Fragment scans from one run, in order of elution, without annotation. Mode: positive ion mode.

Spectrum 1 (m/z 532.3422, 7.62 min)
Mass      INTENSITY
-------------------
99.087    0.019
131.076   0.130
133.092   0.024
201.100   0.032
403.238   0.022
496.330   0.394
496.834   0.277
497.335   0.139
532.343   1.000

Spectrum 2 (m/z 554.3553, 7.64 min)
Mass      INTENSITY
-------------------
117.096   0.029
118.098   0.009
131.077   0.012
157.111   0.010
175.135   0.023
331.178   0.010
389.216   0.016
389.249   0.011
447.261   0.019
505.299   0.012
518.331   0.011
525.351   0.067
525.855   0.025
554.355   1.000

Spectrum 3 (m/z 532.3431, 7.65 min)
Mass      INTENSITY
-------------------
117.096   0.064
131.077   0.092
403.237   0.042
496.332   0.509
496.835   0.302
497.340   0.110
525.294   0.037
530.361   0.062
532.341   1.000

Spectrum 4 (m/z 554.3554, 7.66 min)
Mass      INTENSITY
-------------------
117.059   0.010
117.096   0.018
175.138   0.017
233.175   0.008
313.203   0.014
331.212   0.008
389.217   0.016
389.247   0.011
447.257   0.019
505.302   0.013
525.353   0.042
525.856   0.032
526.360   0.008
554.356   1.000

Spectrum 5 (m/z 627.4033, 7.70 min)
Mass      INTENSITY
-------------------
103.079   0.045
115.079   0.020
117.096   0.041
131.076   0.153
175.137   0.015
429.281   0.012
463.284   0.014
562.369   0.014
591.393   0.142
591.896   0.143
592.397   0.082
592.900   0.023
624.376   0.021
627.403   1.000

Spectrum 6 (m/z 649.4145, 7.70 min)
Mass      INTENSITY
-------------------
103.081   0.026
117.096   0.052
131.075   0.091
132.080   0.021
175.137   0.026
189.120   0.016
233.180   0.014
335.258   0.089
613.406   0.110
613.907   0.070
614.410   0.027
620.413   0.019
647.430   0.018
649.417   1.000

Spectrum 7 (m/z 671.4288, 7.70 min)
Mass      INTENSITY
-------------------
103.082   0.017
108.092   0.015
117.096   0.056
131.075   0.042
157.121   0.012
175.138   0.060
233.180   0.027
313.203   0.017
635.415   0.048
635.917   0.028
636.420   0.018
642.428   0.024
642.952   0.014
671.429   1.000

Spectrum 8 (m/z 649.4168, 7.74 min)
Mass      INTENSITY
-------------------
103.044   0.020
117.096   0.038
131.075   0.017
157.110   0.014
175.138   0.037
186.126   0.014
233.180   0.021
335.258   0.060
405.214   0.021
579.334   0.016
613.407   0.025
613.907   0.020
620.415   0.021
649.416   1.000

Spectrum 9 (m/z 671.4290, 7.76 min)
Mass      INTENSITY
-------------------
99.085    0.019
103.045   0.018
117.095   0.032
157.129   0.016
175.138   0.045
233.178   0.014
348.287   0.018
389.254   0.014
391.192   0.016
449.233   0.017
565.322   0.019
623.369   0.025
642.425   0.014
671.430   1.000

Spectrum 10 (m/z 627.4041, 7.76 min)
Mass      INTENSITY
-------------------
87.049    0.012
103.044   0.017
117.095   0.040
157.126   0.010
175.137   0.027
233.180   0.020
361.183   0.015
419.228   0.016
477.266   0.012
535.306   0.017
593.351   0.017
598.398   0.017
598.910   0.015
627.403   1.000

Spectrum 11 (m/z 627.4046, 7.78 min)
Mass      INTENSITY
-------------------
103.043   0.012
117.097   0.036
175.137   0.026
233.178   0.011
313.203   0.015
361.188   0.021
389.251   0.011
419.228   0.016
477.266   0.014
535.309   0.018
593.350   0.015
598.398   0.012
598.905   0.016
627.404   1.000

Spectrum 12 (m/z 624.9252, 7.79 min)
Mass      INTENSITY
-------------------
103.045   0.548
117.095   0.788
175.137   0.711
186.130   0.295
233.179   0.386
361.189   0.341
389.252   0.263
419.224   0.392
477.275   0.317
535.311   0.450
598.406   0.541
598.902   0.315
622.030   1.000
623.034   0.257

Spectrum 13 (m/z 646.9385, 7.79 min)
Mass      INTENSITY
-------------------
103.044   0.303
117.096   0.519
175.137   0.514
233.179   0.407
313.202   0.271
331.225   1.000
332.230   0.298
335.258   0.380
347.172   0.297
405.213   0.491
471.383   0.460
620.914   0.292
643.424   0.491
643.931   0.354

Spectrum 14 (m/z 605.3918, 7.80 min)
Mass      INTENSITY
-------------------
103.045   0.020
117.095   0.030
131.076   0.012
157.127   0.010
165.096   0.041
175.137   0.025
375.200   0.015
389.254   0.011
433.243   0.013
491.288   0.011
549.324   0.012
576.389   0.019
576.896   0.014
605.391   1.000

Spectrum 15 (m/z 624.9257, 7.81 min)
Mass      INTENSITY
-------------------
103.044   0.297
117.096   0.579
175.137   0.227
233.179   0.262
313.200   0.195
361.186   0.247
419.228   0.182
477.266   0.191
535.310   0.208
591.396   0.165
593.355   0.182
598.398   0.312
598.898   0.217
622.028   1.000

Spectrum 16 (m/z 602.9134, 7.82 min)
Mass      INTENSITY
-------------------
87.050    0.387
103.045   0.555
108.091   0.325
117.097   1.000
165.097   0.360
175.139   0.837
255.164   0.400
433.248   0.581
447.293   0.346
491.282   0.821
549.327   0.491
569.380   0.354
576.387   0.924
576.887   0.359

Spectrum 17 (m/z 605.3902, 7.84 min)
Mass      INTENSITY
-------------------
103.045   0.025
117.096   0.032
165.095   0.036
175.140   0.017
233.173   0.011
331.209   0.012
375.199   0.017
389.251   0.011
433.246   0.012
491.282   0.017
549.328   0.017
576.387   0.023
577.390   0.012
605.389   1.000

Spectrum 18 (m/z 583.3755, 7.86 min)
Mass      INTENSITY
-------------------
117.060   0.015
117.096   0.033
131.074   0.015
157.128   0.011
175.139   0.027
389.218   0.019
389.254   0.015
447.261   0.018
505.297   0.013
547.366   0.011
554.369   0.041
554.881   0.029
555.381   0.011
583.376   1.000

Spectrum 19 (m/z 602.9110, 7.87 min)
Mass      INTENSITY
-------------------
103.044   0.432
115.081   0.365
117.096   0.737
165.097   0.553
175.136   0.744
233.177   0.372
255.163   0.380
375.202   0.447
389.248   0.376
491.284   0.650
549.326   0.515
576.391   0.605
599.401   1.000
601.375   0.391

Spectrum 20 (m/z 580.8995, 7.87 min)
Mass      INTENSITY
-------------------
117.059   0.174
117.096   0.587
131.074   0.206
157.110   0.165
175.137   0.393
313.200   0.184
331.174   0.190
389.217   0.407
389.255   0.236
447.273   0.320
505.296   0.165
554.374   1.000
554.875   0.609
563.338   0.162

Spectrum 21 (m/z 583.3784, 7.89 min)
Mass      INTENSITY
-------------------
117.059   0.015
117.096   0.024
175.137   0.018
313.199   0.010
331.179   0.013
331.210   0.014
389.218   0.025
447.258   0.031
505.304   0.014
554.376   0.034
554.876   0.025
555.383   0.015
563.343   0.021
583.377   1.000

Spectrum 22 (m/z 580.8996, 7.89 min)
Mass      INTENSITY
-------------------
117.059   0.472
117.096   0.627
131.076   0.289
175.138   0.489
186.128   0.302
233.180   0.291
331.177   0.251
331.212   0.355
389.217   0.569
447.262   0.622
505.307   0.386
554.374   0.706
554.879   1.000
563.339   0.291

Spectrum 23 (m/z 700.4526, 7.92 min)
Mass      INTENSITY
-------------------
117.097   0.059
131.075   0.019
157.108   0.020
158.081   0.014
175.137   0.034
186.130   0.016
233.178   0.021
389.257   0.023
391.195   0.018
449.237   0.018
565.323   0.016
623.362   0.026
681.402   0.018
700.451   1.000

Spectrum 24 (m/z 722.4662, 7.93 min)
Mass      INTENSITY
-------------------
115.080   0.022
117.096   0.055
157.108   0.023
175.137   0.064
186.128   0.024
233.179   0.027
313.202   0.027
319.139   0.022
371.245   0.021
377.181   0.020
435.217   0.019
551.305   0.022
667.389   0.019
722.463   1.000

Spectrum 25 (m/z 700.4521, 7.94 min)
Mass      INTENSITY
-------------------
117.096   0.044
157.108   0.017
157.125   0.016
175.137   0.032
186.127   0.020
233.179   0.020
313.203   0.017
389.255   0.018
391.197   0.024
449.237   0.016
565.320   0.020
671.447   0.018
681.403   0.033
700.450   1.000

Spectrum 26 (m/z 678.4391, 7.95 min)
Mass      INTENSITY
-------------------
103.045   0.022
115.082   0.013
117.096   0.070
157.127   0.018
175.137   0.044
186.128   0.013
233.177   0.021
255.160   0.019
331.216   0.016
347.176   0.013
463.255   0.018
637.383   0.029
649.437   0.016
678.438   1.000

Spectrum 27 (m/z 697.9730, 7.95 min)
Mass      INTENSITY
-------------------
108.093   0.333
117.096   1.000
157.108   0.469
175.136   0.670
186.128   0.390
233.177   0.387
333.150   0.398
389.253   0.319
391.196   0.298
507.278   0.323
671.446   0.386
681.407   0.353
694.459   0.805
694.960   0.340

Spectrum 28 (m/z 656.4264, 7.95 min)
Mass      INTENSITY
-------------------
117.095   0.053
131.074   0.016
157.111   0.012
175.138   0.043
233.177   0.014
313.203   0.015
361.190   0.016
419.226   0.015
477.269   0.015
535.311   0.013
593.357   0.015
627.422   0.022
651.389   0.018
656.425   1.000

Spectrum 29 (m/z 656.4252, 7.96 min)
Mass      INTENSITY
-------------------
99.085    0.017
103.042   0.021
117.095   0.055
175.138   0.036
186.128   0.016
233.178   0.019
361.185   0.018
419.229   0.020
477.268   0.020
593.351   0.018
627.420   0.026
627.919   0.020
651.397   0.023
656.424   1.000

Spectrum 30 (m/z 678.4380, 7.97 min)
Mass      INTENSITY
-------------------
103.042   0.017
117.096   0.037
157.109   0.015
157.123   0.014
175.137   0.034
233.178   0.022
347.175   0.017
389.252   0.014
463.253   0.016
521.295   0.013
579.332   0.015
637.379   0.020
649.932   0.017
678.437   1.000

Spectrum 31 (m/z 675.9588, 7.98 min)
Mass      INTENSITY
-------------------
99.085    0.433
103.043   0.510
117.095   1.000
175.137   0.905
186.127   0.395
233.179   0.360
347.170   0.364
389.254   0.375
463.253   0.310
521.294   0.397
579.335   0.354
637.385   0.344
672.443   0.651
672.955   0.370

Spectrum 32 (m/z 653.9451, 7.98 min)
Mass      INTENSITY
-------------------
115.081   0.399
117.096   0.957
157.108   0.425
157.126   0.438
175.138   1.000
233.177   0.479
313.207   0.375
389.251   0.388
477.267   0.493
535.310   0.430
593.353   0.430
627.425   0.392
627.922   0.386
651.395   0.502

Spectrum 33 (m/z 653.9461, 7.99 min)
Mass      INTENSITY
-------------------
103.044   0.454
117.096   1.000
175.137   0.607
233.178   0.361
313.201   0.286
361.188   0.327
419.227   0.310
447.296   0.241
477.269   0.279
535.310   0.352
593.349   0.283
627.422   0.448
627.929   0.367
651.397   0.467

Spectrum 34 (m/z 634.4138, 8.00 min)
Mass      INTENSITY
-------------------
99.087    0.014
103.045   0.028
117.096   0.044
157.130   0.017
175.137   0.037
233.179   0.017
375.205   0.013
433.242   0.022
549.333   0.017
598.406   0.012
605.403   0.019
605.906   0.016
607.366   0.017
634.411   1.000

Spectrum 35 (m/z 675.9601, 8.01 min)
Mass      INTENSITY
-------------------
117.095   0.769
131.075   0.143
157.127   0.155
175.137   0.547
233.179   0.310
313.202   0.197
389.247   0.200
463.249   0.244
579.333   0.194
637.375   0.197
649.438   0.218
672.452   1.000
672.958   0.412
673.424   0.156

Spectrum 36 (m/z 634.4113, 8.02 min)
Mass      INTENSITY
-------------------
103.043   0.016
117.096   0.039
157.127   0.015
175.136   0.030
317.159   0.012
375.203   0.028
389.256   0.015
433.238   0.015
491.285   0.016
549.323   0.019
605.407   0.030
605.910   0.015
607.367   0.024
634.410   1.000

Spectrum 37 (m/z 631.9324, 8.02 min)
Mass      INTENSITY
-------------------
103.043   0.495
117.096   1.000
157.128   0.306
175.137   0.892
233.178   0.448
331.211   0.342
375.201   0.441
389.251   0.370
433.241   0.531
491.282   0.377
605.410   0.918
605.909   0.506
607.366   0.377
628.914   0.361

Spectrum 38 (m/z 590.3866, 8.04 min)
Mass      INTENSITY
-------------------
115.079   0.026
117.096   0.088
131.075   0.097
175.136   0.044
301.156   0.028
389.255   0.048
447.294   0.041
532.686   0.038
554.374   0.480
554.876   0.246
555.380   0.105
587.398   0.026
588.377   0.024
590.383   1.000

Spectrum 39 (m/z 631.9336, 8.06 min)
Mass      INTENSITY
-------------------
99.087    0.305
103.044   0.388
117.096   1.000
131.075   0.370
157.107   0.490
175.137   0.801
375.202   0.316
389.252   0.418
433.244   0.307
491.285   0.391
607.371   0.402
628.431   0.713
628.919   0.440
629.422   0.352

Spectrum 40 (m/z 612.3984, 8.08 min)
Mass      INTENSITY
-------------------
99.086    0.017
117.061   0.018
117.094   0.027
157.107   0.020
175.134   0.021
331.177   0.016
331.212   0.019
389.221   0.028
447.258   0.018
505.299   0.017
563.343   0.021
583.398   0.066
583.896   0.035
612.397   1.000

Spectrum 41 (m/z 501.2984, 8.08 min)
Mass      INTENSITY
-------------------
498.362   0.028
499.281   0.068
499.340   0.195
499.376   0.148
501.299   1.000

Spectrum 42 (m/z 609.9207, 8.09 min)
Mass      INTENSITY
-------------------
99.086    0.324
117.095   0.579
175.138   0.892
233.178   0.417
389.217   0.658
447.263   0.531
505.294   0.378
563.340   0.387
583.393   1.000
583.896   0.511
606.413   0.308
606.723   0.367
606.917   0.230
607.388   0.237

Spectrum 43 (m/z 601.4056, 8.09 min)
Mass      INTENSITY
-------------------
117.058   0.172
117.097   0.251
175.136   0.119
233.179   0.095
319.197   0.206
325.213   0.094
337.208   1.000
338.212   0.145
355.216   0.151
389.220   0.130
447.258   0.127
505.304   0.152
562.364   0.105
598.377   0.104

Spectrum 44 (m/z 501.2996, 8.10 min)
Mass      INTENSITY
-------------------
498.367   0.033
499.342   1.000
501.300   0.663

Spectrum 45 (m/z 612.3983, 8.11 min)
Mass      INTENSITY
-------------------
117.059   0.023
117.096   0.056
157.109   0.013
175.137   0.032
334.168   0.013
335.171   0.022
389.221   0.021
447.258   0.021
505.302   0.026
563.341   0.022
583.400   0.040
583.905   0.027
584.399   0.023
612.399   1.000

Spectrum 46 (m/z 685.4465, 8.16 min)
Mass      INTENSITY
-------------------
103.045   0.024
108.091   0.018
117.096   0.061
157.127   0.022
175.137   0.043
233.179   0.022
313.200   0.018
361.186   0.028
389.251   0.021
419.224   0.023
477.266   0.021
535.312   0.019
651.390   0.018
685.446   1.000

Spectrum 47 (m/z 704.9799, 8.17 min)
Mass      INTENSITY
-------------------
87.049    0.282
99.086    0.274
103.044   0.343
117.096   1.000
157.127   0.291
175.137   0.671
186.128   0.342
233.180   0.448
405.211   0.388
463.256   0.319
521.293   0.280
678.453   0.286
695.414   0.281
701.470   0.515

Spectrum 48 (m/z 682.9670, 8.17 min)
Mass      INTENSITY
-------------------
99.085    0.399
117.096   1.000
157.108   0.261
157.125   0.318
175.138   0.904
233.178   0.386
389.252   0.282
419.225   0.322
447.294   0.259
477.273   0.404
535.311   0.266
593.352   0.259
651.393   0.354
679.460   0.349

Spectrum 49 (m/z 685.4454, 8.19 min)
Mass      INTENSITY
-------------------
103.044   0.015
117.096   0.062
175.137   0.047
186.128   0.018
233.180   0.016
313.201   0.018
361.189   0.020
389.253   0.023
419.227   0.022
447.293   0.020
477.270   0.023
535.311   0.024
651.394   0.022
685.445   1.000

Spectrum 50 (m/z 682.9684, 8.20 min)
Mass      INTENSITY
-------------------
103.044   0.247
115.079   0.276
117.096   1.000
157.126   0.217
175.137   0.672
186.127   0.218
233.178   0.500
389.254   0.275
419.225   0.235
477.267   0.262
535.312   0.267
593.356   0.379
656.446   0.286
679.464   0.284

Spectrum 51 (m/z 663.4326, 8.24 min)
Mass      INTENSITY
-------------------
99.086    0.022
103.044   0.030
117.098   0.050
157.128   0.025
175.136   0.043
186.129   0.022
313.204   0.020
389.256   0.020
447.296   0.025
491.289   0.020
505.343   0.019
607.374   0.023
634.929   0.017
663.432   1.000

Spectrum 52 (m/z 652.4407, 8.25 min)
Mass      INTENSITY
-------------------
103.044   0.458
117.096   1.000
157.128   0.371
175.139   0.584
337.273   0.629
375.202   0.340
433.245   0.574
491.282   0.460
549.329   0.427
607.374   0.439
619.415   0.493
649.412   0.514
649.908   0.387
650.411   0.698

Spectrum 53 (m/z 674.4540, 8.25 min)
Mass      INTENSITY
-------------------
115.080   0.268
117.095   0.749
131.075   0.362
133.090   0.229
157.128   0.234
175.136   0.734
389.259   0.312
477.266   0.224
535.313   0.362
634.908   0.291
641.417   0.274
670.933   0.404
671.424   1.000
671.922   0.495

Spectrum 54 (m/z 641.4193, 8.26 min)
Mass      INTENSITY
-------------------
99.086    0.019
117.059   0.025
117.096   0.057
175.137   0.044
313.207   0.018
389.224   0.027
447.303   0.018
505.296   0.020
563.337   0.024
581.383   0.015
581.724   0.016
612.417   0.037
612.915   0.029
641.419   1.000

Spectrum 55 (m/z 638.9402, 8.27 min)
Mass      INTENSITY
-------------------
117.060   0.438
117.095   1.000
157.129   0.417
175.136   0.546
233.179   0.473
389.219   0.353
389.255   0.290
447.263   0.374
447.292   0.292
505.306   0.361
563.336   0.391
612.420   0.930
613.419   0.340
635.424   0.370

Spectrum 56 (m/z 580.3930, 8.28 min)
Mass      INTENSITY
-------------------
115.080   0.444
117.096   0.876
133.089   0.396
175.139   0.517
255.165   0.335
313.202   0.649
331.208   0.628
389.251   1.000
403.230   0.363
447.297   0.710
448.299   0.344
505.334   0.438
545.368   0.344
563.375   0.411

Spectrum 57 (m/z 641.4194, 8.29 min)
Mass      INTENSITY
-------------------
117.060   0.023
117.097   0.054
175.137   0.027
233.180   0.018
313.203   0.017
389.218   0.033
389.252   0.025
447.259   0.020
505.301   0.028
563.344   0.019
612.418   0.055
612.920   0.041
621.384   0.018
641.419   1.000

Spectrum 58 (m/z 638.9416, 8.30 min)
Mass      INTENSITY
-------------------
117.058   0.490
117.097   0.872
175.138   0.759
233.177   0.431
389.218   0.533
389.253   0.444
447.292   0.400
505.310   0.371
612.414   1.000
612.914   0.429
621.380   0.400
635.396   0.377
635.435   0.582
635.744   0.387

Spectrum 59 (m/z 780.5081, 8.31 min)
Mass      INTENSITY
-------------------
103.044   0.023
117.096   0.079
157.108   0.023
157.128   0.024
175.137   0.072
186.129   0.036
233.178   0.038
377.183   0.027
389.254   0.042
447.295   0.028
493.261   0.027
667.390   0.028
725.430   0.031
780.505   1.000

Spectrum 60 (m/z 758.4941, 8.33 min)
Mass      INTENSITY
-------------------
117.096   0.080
157.108   0.040
157.126   0.030
175.136   0.064
186.127   0.025
233.179   0.030
389.254   0.025
391.199   0.024
447.296   0.024
565.321   0.023
623.365   0.024
681.403   0.026
739.452   0.028
758.494   1.000

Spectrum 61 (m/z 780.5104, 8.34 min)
Mass      INTENSITY
-------------------
99.086    0.039
117.097   0.122
157.108   0.038
157.127   0.036
175.136   0.070
186.126   0.045
233.180   0.044
389.253   0.046
447.297   0.027
493.272   0.026
609.345   0.029
667.385   0.041
725.433   0.031
780.507   1.000

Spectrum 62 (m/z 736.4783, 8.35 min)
Mass      INTENSITY
-------------------
103.044   0.023
117.097   0.061
175.137   0.073
186.128   0.030
233.179   0.026
389.253   0.030
405.212   0.028
447.292   0.028
463.255   0.029
505.335   0.022
521.294   0.021
637.375   0.033
695.424   0.022
736.479   1.000

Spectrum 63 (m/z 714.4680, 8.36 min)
Mass      INTENSITY
-------------------
103.045   0.021
117.095   0.056
157.109   0.017
175.137   0.032
233.178   0.027
313.202   0.026
361.188   0.018
389.255   0.028
419.228   0.027
505.339   0.021
535.311   0.021
593.347   0.019
651.391   0.020
714.466   1.000

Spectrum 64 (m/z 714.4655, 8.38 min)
Mass      INTENSITY
-------------------
103.044   0.020
117.096   0.051
157.109   0.032
175.137   0.045
233.177   0.031
361.183   0.019
389.252   0.029
447.298   0.020
477.267   0.029
535.311   0.020
593.352   0.022
651.387   0.019
709.435   0.031
714.466   1.000

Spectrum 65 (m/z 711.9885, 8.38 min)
Mass      INTENSITY
-------------------
99.086    0.266
103.044   0.374
117.096   1.000
157.128   0.273
175.136   0.676
186.127   0.271
233.178   0.343
419.226   0.354
477.269   0.317
535.313   0.311
593.349   0.276
651.392   0.345
709.434   0.386
710.438   0.258

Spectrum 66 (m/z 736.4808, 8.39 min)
Mass      INTENSITY
-------------------
99.085    0.026
103.044   0.030
117.096   0.086
157.107   0.029
157.128   0.031
175.137   0.069
233.180   0.039
313.201   0.022
389.254   0.033
405.214   0.023
447.296   0.029
505.338   0.024
695.414   0.029
736.478   1.000

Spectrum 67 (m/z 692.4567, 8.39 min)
Mass      INTENSITY
-------------------
87.049    0.014
103.044   0.017
117.096   0.045
175.138   0.038
233.178   0.024
313.204   0.014
389.252   0.023
433.244   0.023
447.299   0.015
491.285   0.025
549.333   0.019
607.370   0.024
663.448   0.015
692.453   1.000

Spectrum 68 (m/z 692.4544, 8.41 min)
Mass      INTENSITY
-------------------
103.044   0.021
117.096   0.047
157.109   0.019
161.086   0.018
175.138   0.026
233.180   0.019
375.199   0.018
389.252   0.027
433.243   0.020
447.291   0.025
491.280   0.023
505.336   0.026
549.327   0.023
692.452   1.000

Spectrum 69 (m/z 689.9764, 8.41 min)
Mass      INTENSITY
-------------------
103.044   0.302
115.081   0.348
117.096   1.000
157.121   0.293
175.137   0.590
186.126   0.316
233.177   0.487
375.201   0.329
433.242   0.319
447.295   0.398
491.284   0.376
549.328   0.364
607.376   0.376
665.408   0.369

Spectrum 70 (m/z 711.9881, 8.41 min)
Mass      INTENSITY
-------------------
103.044   0.233
117.095   0.630
157.125   0.219
175.137   0.740
361.185   0.323
389.252   0.282
419.226   0.239
477.268   0.234
651.389   0.344
708.480   1.000
708.787   0.400
708.977   0.451
709.127   0.763
709.457   0.534

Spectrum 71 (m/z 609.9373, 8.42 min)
Mass      INTENSITY
-------------------
109.106   0.100
117.096   0.094
135.121   0.111
149.137   0.125
179.183   0.097
189.167   0.129
191.183   0.084
203.183   0.145
217.198   0.098
257.231   0.140
285.261   0.118
369.354   1.000
370.357   0.346
389.250   0.087

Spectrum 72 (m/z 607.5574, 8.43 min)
Mass      INTENSITY
-------------------
109.106   0.088
123.122   0.087
135.121   0.105
149.137   0.158
163.153   0.092
189.168   0.113
203.184   0.124
205.199   0.103
217.197   0.086
243.215   0.094
257.230   0.129
285.260   0.139
369.353   1.000
370.357   0.310

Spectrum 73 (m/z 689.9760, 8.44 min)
Mass      INTENSITY
-------------------
103.044   0.333
108.091   0.322
115.079   0.417
117.096   0.985
157.128   0.441
175.138   1.000
186.127   0.433
233.180   0.451
375.203   0.338
433.246   0.400
491.285   0.500
549.325   0.322
607.363   0.393
686.468   0.617

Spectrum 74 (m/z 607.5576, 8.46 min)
Mass      INTENSITY
-------------------
95.090    0.082
109.106   0.097
135.121   0.099
149.137   0.146
163.152   0.091
189.168   0.120
203.183   0.118
205.198   0.096
217.199   0.099
257.229   0.102
259.245   0.084
285.260   0.140
369.354   1.000
370.357   0.307

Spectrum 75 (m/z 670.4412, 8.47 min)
Mass      INTENSITY
-------------------
117.096   0.065
157.128   0.020
175.137   0.056
233.177   0.031
389.219   0.029
389.254   0.022
447.254   0.020
447.287   0.020
505.329   0.019
563.337   0.033
621.382   0.028
641.431   0.024
641.939   0.022
670.439   1.000

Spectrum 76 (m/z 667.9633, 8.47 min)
Mass      INTENSITY
-------------------
99.086    0.260
117.096   0.822
157.126   0.228
175.138   0.463
233.178   0.254
371.242   0.224
389.250   0.302
447.257   0.301
621.394   0.356
641.943   0.328
664.764   0.698
665.101   1.000
665.435   0.695
665.765   0.264

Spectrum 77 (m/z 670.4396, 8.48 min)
Mass      INTENSITY
-------------------
117.060   0.025
117.096   0.062
175.137   0.037
233.178   0.026
313.202   0.034
389.215   0.033
389.252   0.031
447.256   0.026
447.293   0.030
505.301   0.030
563.339   0.026
641.440   0.035
641.943   0.027
670.439   1.000

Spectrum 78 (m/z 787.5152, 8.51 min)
Mass      INTENSITY
-------------------
99.086    0.032
115.081   0.028
117.096   0.096
157.108   0.040
175.138   0.072
186.128   0.047
233.178   0.039
389.253   0.041
447.298   0.042
565.321   0.026
623.364   0.027
681.406   0.030
739.446   0.035
787.513   1.000

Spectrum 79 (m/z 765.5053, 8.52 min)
Mass      INTENSITY
-------------------
115.080   0.030
117.096   0.076
157.107   0.032
157.126   0.029
175.136   0.059
186.128   0.034
233.178   0.035
389.254   0.033
447.294   0.033
521.291   0.028
637.380   0.025
695.418   0.032
753.460   0.036
765.500   1.000

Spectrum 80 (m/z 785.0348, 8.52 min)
Mass      INTENSITY
-------------------
103.043   0.262
115.081   0.293
117.096   1.000
157.127   0.406
175.137   0.868
186.128   0.361
233.179   0.542
389.253   0.348
449.237   0.320
623.364   0.274
739.443   0.414
781.027   0.313
781.524   0.636
782.023   0.268

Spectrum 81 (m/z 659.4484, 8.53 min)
Mass      INTENSITY
-------------------
87.051    0.262
99.087    0.327
117.061   0.369
117.096   1.000
133.090   0.434
157.126   0.275
175.137   0.696
233.180   0.294
389.219   0.260
389.254   0.386
447.261   0.402
447.294   0.337
505.317   0.334
656.416   0.317

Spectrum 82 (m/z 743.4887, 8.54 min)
Mass      INTENSITY
-------------------
99.085    0.032
103.045   0.032
117.096   0.094
175.138   0.073
186.128   0.036
233.179   0.039
389.252   0.041
447.294   0.035
477.269   0.031
505.335   0.029
535.310   0.036
593.351   0.029
709.433   0.034
743.486   1.000

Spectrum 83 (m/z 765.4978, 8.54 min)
Mass      INTENSITY
-------------------
103.045   0.034
117.096   0.071
175.137   0.072
186.127   0.038
233.179   0.037
389.253   0.030
405.214   0.027
447.300   0.037
521.294   0.030
579.334   0.033
637.379   0.035
695.419   0.031
753.461   0.039
765.499   1.000

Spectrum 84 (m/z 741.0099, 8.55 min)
Mass      INTENSITY
-------------------
99.085    0.278
115.081   0.338
117.096   0.977
157.110   0.365
157.126   0.443
175.136   1.000
186.129   0.266
233.179   0.469
361.184   0.257
389.253   0.280
419.228   0.306
447.291   0.317
505.335   0.260
651.397   0.268

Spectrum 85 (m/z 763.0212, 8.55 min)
Mass      INTENSITY
-------------------
99.086    0.350
117.096   1.000
157.108   0.430
175.137   0.874
186.128   0.430
233.179   0.491
389.253   0.444
447.297   0.316
521.292   0.303
579.340   0.261
637.377   0.346
695.417   0.395
753.457   0.393
759.509   0.457

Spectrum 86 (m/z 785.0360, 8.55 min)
Mass      INTENSITY
-------------------
99.086    0.124
117.095   0.399
157.110   0.130
157.127   0.147
175.135   0.316
233.177   0.186
447.296   0.087
623.362   0.088
681.401   0.130
739.439   0.103
781.023   0.461
781.523   1.000
782.026   0.572
782.526   0.157

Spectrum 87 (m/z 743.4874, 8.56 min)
Mass      INTENSITY
-------------------
117.096   0.078
157.108   0.032
175.137   0.055
186.129   0.033
233.177   0.033
389.252   0.040
447.294   0.034
477.267   0.029
505.336   0.025
535.311   0.024
593.355   0.029
651.394   0.031
709.436   0.033
743.486   1.000

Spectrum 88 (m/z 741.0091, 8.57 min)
Mass      INTENSITY
-------------------
117.096   1.000
157.126   0.343
175.137   0.833
186.128   0.321
233.177   0.587
389.252   0.473
447.294   0.485
477.272   0.291
505.336   0.334
535.307   0.274
593.353   0.335
651.397   0.287
709.429   0.295
737.501   0.492

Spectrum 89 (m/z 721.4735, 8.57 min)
Mass      INTENSITY
-------------------
103.045   0.032
117.096   0.066
133.090   0.022
157.109   0.030
175.137   0.068
186.129   0.036
233.177   0.027
375.202   0.023
389.253   0.031
433.243   0.028
505.335   0.034
607.366   0.025
665.411   0.027
721.473   1.000

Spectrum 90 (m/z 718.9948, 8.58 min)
Mass      INTENSITY
-------------------
99.085    0.237
103.045   0.295
115.080   0.251
117.096   1.000
157.125   0.404
175.137   0.608
186.128   0.273
233.176   0.334
375.201   0.340
389.253   0.506
433.242   0.299
447.299   0.257
607.364   0.302
665.408   0.301

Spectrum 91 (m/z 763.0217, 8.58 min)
Mass      INTENSITY
-------------------
103.045   0.150
108.091   0.153
115.081   0.224
117.095   0.509
157.109   0.164
175.138   0.444
233.177   0.147
331.214   0.136
389.253   0.180
695.411   0.148
759.016   0.244
759.513   1.000
760.015   0.661
760.514   0.234

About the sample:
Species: Mus musculus
MS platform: impact
This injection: latitude and longitude as deposited: 32.84 N, 117.26 W; health: Chagas disease (infected); infection phase: post; treatment: Trypanosoma cruzi infection (CL+Luc); time: day 35 post-infection; method: LC-MS C18 positive ESI, maXis Impact; extract: 50% methanol; material: feces
Keywords: Chagas, fecal, Trypanosoma cruzi
